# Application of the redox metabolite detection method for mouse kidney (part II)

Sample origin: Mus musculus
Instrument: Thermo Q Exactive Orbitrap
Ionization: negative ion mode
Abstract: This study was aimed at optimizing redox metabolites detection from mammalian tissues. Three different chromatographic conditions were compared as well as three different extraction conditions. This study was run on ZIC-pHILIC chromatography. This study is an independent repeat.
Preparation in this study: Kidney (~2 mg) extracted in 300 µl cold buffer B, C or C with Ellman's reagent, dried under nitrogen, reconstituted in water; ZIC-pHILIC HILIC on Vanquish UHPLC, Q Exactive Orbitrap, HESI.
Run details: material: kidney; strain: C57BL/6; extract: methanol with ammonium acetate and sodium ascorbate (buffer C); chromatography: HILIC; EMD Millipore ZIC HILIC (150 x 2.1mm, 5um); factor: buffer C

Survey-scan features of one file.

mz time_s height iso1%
90.971 920 5.5e5 -
115.077 921 5.1e5 -
75.009 921 1.3e5 -
100.986 923 7.5e5 -
73.030 923 2.5e5 -
114.935 924 3.7e5 -
110.025 925 9.7e4 -
122.968 928 5.6e5 -
84.009 930 7.1e5 -
115.076 931 5.0e5 -
129.019 931 3.2e5 -
290.945 931 1.7e5 -
194.940 931 7.3e4 -
156.943 933 5.2e5 -
143.071 936 1.2e5 -
91.022 937 6.2e5 -
166.957 937 9.2e4 -
111.009 939 1.2e5 -
154.947 940 1.3e5 -
122.968 942 5.4e5 -
96.977 949 1.6e5 -
115.076 951 5.1e5 -
180.958 951 1.5e5 -
90.971 954 5.4e5 -
74.994 954 1.4e5 -
274.950 957 1.6e5 -
121.030 960 4.7e5 -
90.971 961 5.2e5 -
118.927 961 2.5e5 -
256.890 961 9.0e4 -
135.945 961 7.2e4 -
91.022 966 6.8e5 -
222.915 967 3.9e5 -
115.076 970 5.6e5 -
94.993 970 5.3e5 -
135.030 972 4.2e5 -
290.945 972 2.3e5 -
274.950 972 1.7e5 -
166.054 972 1.5e5 -
88.988 972 8.0e4 -
122.968 973 5.5e5 -
96.977 976 1.5e5 -
138.942 976 1.0e5 -
135.945 976 7.3e4 -
96.977 984 1.6e5 -
90.971 988 5.4e5 -
114.934 988 3.7e5 -
290.945 988 1.3e5 -
274.950 988 9.1e4 -
128.035 999 1.7e5 -
224.083 1002 7.2e4 -
122.968 1003 5.1e5 -
91.022 1008 6.8e5 -
90.971 1008 5.4e5 -
94.993 1012 5.9e5 -
90.971 1012 5.1e5 -
140.966 1017 1.3e5 -
117.929 1018 7.4e5 -
115.076 1018 5.6e5 -
122.968 1024 4.9e5 -
154.947 1024 1.0e5 -
116.960 1027 1.2e5 -
90.971 1029 5.0e5 -
109.041 1029 7.6e4 -
329.925 1033 9.6e4 -
117.929 1044 7.3e5 -
154.947 1044 9.0e4 -
406.903 1045 2.6e5 -
143.108 1050 7.1e5 -
336.868 1053 8.5e4 -
166.054 1054 1.3e5 -
143.108 1057 7.3e5 -
90.971 1059 5.2e5 -
314.886 1060 2.6e5 -
94.993 1062 7.5e5 -
91.022 1063 6.0e5 -
156.908 1065 1.9e5 -
117.929 1068 6.2e5 -
250.948 1069 6.0e5 -
111.009 1071 1.1e5 -
328.925 1072 5.3e5 -
94.993 1074 7.4e5 -
158.909 1075 7.7e4 -
90.971 1077 5.0e5 -
91.022 1078 5.7e5 -
332.897 1081 9.7e4 -
84.009 1083 7.0e5 -
115.076 1087 4.7e5 10
96.977 1089 1.6e5 -
154.960 1092 1.7e5 -
143.108 1093 7.1e5 -
111.009 1095 9.4e4 -
122.968 1096 5.2e5 -
143.108 1099 7.5e5 -
146.966 1102 8.1e4 -
120.972 1105 3.0e5 -
172.970 1108 4.3e5 -
251.947 1108 7.9e4 -
94.993 1110 6.7e5 -
254.919 1110 3.8e5 -
138.911 1111 7.7e4 -
354.879 1116 1.7e5 -
91.022 1117 6.1e5 -
166.054 1117 1.2e5 -
109.041 1119 7.2e4 -
120.972 1125 2.6e5 -
122.968 1128 7.3e5 -
143.108 1131 7.4e5 -
276.901 1131 9.7e4 -
376.861 1135 1.6e5 -
262.908 1137 2.2e5 -
96.977 1137 1.3e5 -
294.912 1138 1.3e5 -
194.952 1141 2.1e5 -
234.945 1143 1.1e5 -
316.894 1143 1.1e5 -
460.843 1143 7.3e4 -
244.906 1144 1.4e5 -
246.930 1146 1.3e5 -
300.917 1146 9.4e4 -
382.865 1146 7.8e4 -
328.879 1147 2.2e5 -
96.977 1147 1.6e5 -
434.843 1147 1.5e5 -
394.851 1147 1.4e5 -
352.895 1147 7.3e4 -
140.978 1149 7.1e5 -
146.966 1149 2.0e5 -
310.878 1149 1.1e5 -
416.842 1149 1.1e5 20
500.815 1149 9.5e4 22
355.879 1149 8.2e4 -
286.922 1149 7.5e4 -
350.871 1150 1.1e5 -
336.889 1150 8.8e4 -
291.895 1152 1.9e5 -
391.867 1152 9.0e4 -
441.846 1152 7.2e4 -
344.877 1153 2.2e5 -
417.855 1153 1.3e5 -
470.838 1153 1.1e5 -
478.858 1153 1.0e5 -
338.885 1153 8.9e4 -
366.885 1153 7.6e4 -
397.860 1154 1.5e5 -
364.874 1155 1.9e5 -
311.891 1155 1.6e5 -
450.842 1155 1.2e5 -
503.824 1155 9.6e4 -
523.820 1155 9.2e4 31
303.903 1155 8.5e4 -
576.803 1155 8.4e4 -
372.894 1156 1.5e5 -
419.867 1156 9.6e4 -
424.853 1156 9.5e4 -
735.753 1156 8.4e4 -
611.802 1158 9.3e4 -
629.787 1158 8.8e4 29
373.885 1158 7.6e4 -
556.807 1159 1.7e5 -
101.981 1159 1.3e5 -
356.885 1159 1.0e5 22
609.791 1159 1.0e5 -
684.781 1159 7.6e4 -
348.388 1161 2.5e5 -
386.881 1161 1.3e5 -
758.757 1161 1.2e5 -
111.009 1161 1.1e5 -
333.898 1161 1.1e5 -
98.025 1161 9.9e4 -
558.818 1161 9.4e4 -
864.722 1161 8.9e4 -
662.772 1162 8.1e4 -
157.087 1162 1.3e5 -
719.767 1162 1.3e5 -
452.852 1162 8.5e4 -
241.217 1162 8.2e4 -
389.871 1162 7.9e4 -
538.820 1162 7.4e4 -
505.835 1164 1.3e5 -
144.111 1164 1.2e5 -
664.783 1164 1.0e5 -
439.863 1164 1.0e5 -
788.736 1164 9.8e4 -
894.703 1164 8.8e4 -
613.300 1165 1.8e5 -
277.925 1165 1.3e5 -
399.871 1167 8.3e4 -
897.708 1168 4.6e5 -
438.865 1168 1.1e5 -
239.060 1168 8.2e4 -
526.828 1169 1.5e5 -
771.747 1170 6.6e5 -
791.743 1170 6.3e5 -
877.712 1170 4.5e5 -
966.017 1170 2.4e5 -
838.062 1170 2.2e5 -
767.417 1170 1.9e5 -
122.972 1170 1.3e5 -
560.817 1170 1.2e5 -
758.758 1170 1.1e5 -
71.014 1170 9.4e4 -
112.986 1170 7.5e4 -
73.029 1171 3.1e5 -
306.922 1171 1.7e5 -
719.266 1171 1.5e5 -
931.195 1171 1.4e5 -
873.715 1171 1.1e5 -
205.160 1171 8.3e4 -
648.120 1171 7.2e4 -
860.053 1173 3.5e5 -
754.087 1173 1.9e5 -
696.774 1173 1.7e5 -
772.249 1173 1.6e5 -
792.245 1173 1.4e5 -
739.261 1173 1.4e5 -
439.863 1173 1.2e5 -
100.002 1173 1.1e5 -
640.781 1173 8.3e4 -
239.059 1173 7.8e4 -
250.145 1173 7.6e4 -
145.051 1173 7.3e4 -
295.405 1173 7.3e4 -
180.958 1173 7.3e4 -
931.027 1174 1.3e5 -
138.020 1174 1.0e5 -
80.012 1174 7.9e4 -
140.966 1174 7.7e4 -
944.027 1176 2.1e5 -
873.383 1176 2.0e5 -
100.982 1176 1.8e5 -
864.723 1176 1.5e5 -
666.783 1176 1.1e5 -
580.313 1176 8.8e4 66
951.193 1176 8.1e4 -
266.929 1177 2.4e5 -
314.900 1177 1.9e5 -
898.210 1177 1.3e5 -
686.781 1177 1.0e5 -
472.849 1177 8.1e4 -
311.891 1177 8.1e4 -
683.777 1177 7.5e4 -
145.984 1177 7.2e4 -
844.727 1179 5.0e5 -
401.871 1179 3.9e5 -
908.707 1179 3.6e5 -
560.317 1179 1.4e5 -
944.695 1179 1.3e5 -
82.975 1179 1.0e5 -
401.370 1180 3.7e5 12
633.296 1180 2.4e5 -
456.834 1180 7.7e4 -
292.908 1180 7.7e4 -
614.803 1180 7.7e4 -
295.405 1180 7.5e4 -
256.236 1180 7.4e4 -
648.120 1180 7.3e4 -
685.778 1182 7.5e5 -
200.957 1182 3.5e5 -
453.850 1182 2.6e5 3
171.960 1182 2.3e5 -
802.739 1182 2.2e5 -
825.732 1182 2.2e5 -
368.384 1182 2.2e5 62
683.443 1182 1.8e5 -
277.925 1182 1.7e5 -
328.879 1182 1.5e5 -
576.804 1182 9.8e4 -
239.059 1182 8.9e4 -
629.788 1182 8.6e4 -
738.760 1183 7.1e5 -
484.850 1183 1.7e5 -
732.095 1183 1.6e5 -
145.979 1183 1.1e5 -
495.834 1183 8.3e4 -
507.835 1184 1.1e5 -
719.266 1184 2.5e5 -
767.417 1184 2.0e5 -
613.802 1184 2.0e5 -
122.963 1184 1.9e5 -
654.788 1184 1.1e5 -
452.852 1184 1.1e5 -
224.083 1184 8.2e4 -
579.811 1186 5.5e5 -
950.692 1186 3.8e5 -
229.935 1186 3.4e5 -
246.942 1186 3.2e5 -
230.936 1186 2.5e5 -
754.088 1186 2.4e5 -
666.282 1186 2.3e5 -
970.687 1186 2.0e5 -
966.016 1186 1.8e5 -
348.888 1186 1.6e5 -
336.900 1186 1.4e5 -
682.771 1186 1.2e5 -
442.865 1186 1.0e5 -
270.942 1186 8.2e4 -
652.791 1187 1.7e5 -
983.676 1187 3.6e5 -
895.372 1187 2.6e5 -
272.921 1187 2.5e5 -
944.026 1187 2.3e5 -
979.346 1187 2.3e5 -
102.990 1187 2.3e5 -
207.953 1187 2.1e5 -
739.262 1187 2.0e5 -
931.695 1187 1.6e5 -
686.280 1187 1.5e5 29
344.878 1187 1.1e5 -
145.051 1187 1.1e5 -
134.973 1187 9.3e4 -
277.925 1189 1.1e5 -
296.908 1189 7.3e4 -
789.408 1189 3.2e5 -
122.972 1189 1.7e5 -
402.872 1189 1.4e5 -
141.982 1189 1.4e5 -
772.748 1189 1.3e5 -
386.881 1189 1.0e5 -
311.891 1189 9.1e4 -
167.961 1189 8.6e4 -
873.383 1190 2.0e5 -
860.051 1190 2.0e5 -
633.797 1190 1.2e5 -
366.885 1190 1.0e5 -
291.895 1190 1.0e5 -
452.852 1190 9.4e4 -
906.693 1190 8.6e4 -
146.980 1190 7.7e4 -
313.918 1190 7.6e4 -
115.076 1192 5.7e5 -
419.867 1192 9.2e4 -
185.155 1192 8.7e4 -
672.769 1192 8.7e4 -
89.024 1193 4.5e5 -
746.747 1193 2.0e5 -
958.679 1193 1.8e5 -
878.708 1193 1.5e5 -
180.958 1193 9.2e4 -
644.787 1193 8.6e4 -
580.313 1193 8.3e4 106
523.820 1193 8.1e4 -
587.798 1195 1.4e5 25
693.765 1195 2.3e5 -
726.751 1195 2.0e5 -
832.716 1195 1.9e5 -
779.735 1195 1.8e5 -
852.714 1195 1.7e5 -
688.768 1195 9.0e4 -
146.025 1195 7.9e4 -
397.860 1195 7.8e4 -
620.786 1196 2.0e5 -
134.986 1196 1.9e5 -
567.802 1196 1.8e5 21
885.700 1196 1.5e5 -
938.680 1196 1.4e5 -
281.248 1196 9.2e4 -
641.283 1196 8.9e4 44
640.782 1198 2.4e5 -
673.770 1198 2.0e5 -
375.869 1198 4.4e5 8
946.670 1198 2.8e5 -
734.738 1198 2.2e5 -
101.981 1198 1.6e5 -
893.684 1198 9.0e4 -
629.775 1198 7.5e4 55
668.766 1198 7.3e4 13
408.855 1199 5.1e5 9
355.873 1199 5.0e5 13
72.970 1199 7.0e5 -
84.009 1199 6.8e5 -
840.705 1199 3.6e5 -
681.756 1199 1.9e5 16
689.743 1199 1.2e5 -
461.837 1199 1.2e5 -
191.020 1199 1.1e5 -
754.736 1199 1.0e5 -
100.982 1199 9.7e4 -
701.751 1199 9.4e4 -
114.934 1199 8.2e4 -
409.357 1199 8.1e4 57
562.800 1201 2.2e5 -
628.773 1201 4.8e5 -
522.806 1201 3.8e5 -
856.678 1201 2.2e5 -
383.856 1201 2.2e5 -
962.645 1201 1.5e5 -
636.759 1201 1.5e5 -
648.769 1201 1.3e5 18
595.785 1201 1.2e5 44
575.790 1201 9.9e4 39
603.772 1201 9.2e4 58
391.843 1201 7.5e4 -
356.375 1201 7.2e4 -
456.835 1202 5.4e5 5
424.829 1202 2.8e5 33
644.746 1202 2.8e5 12
363.860 1202 2.6e5 24
750.713 1202 2.2e5 -
578.774 1202 1.9e5 16
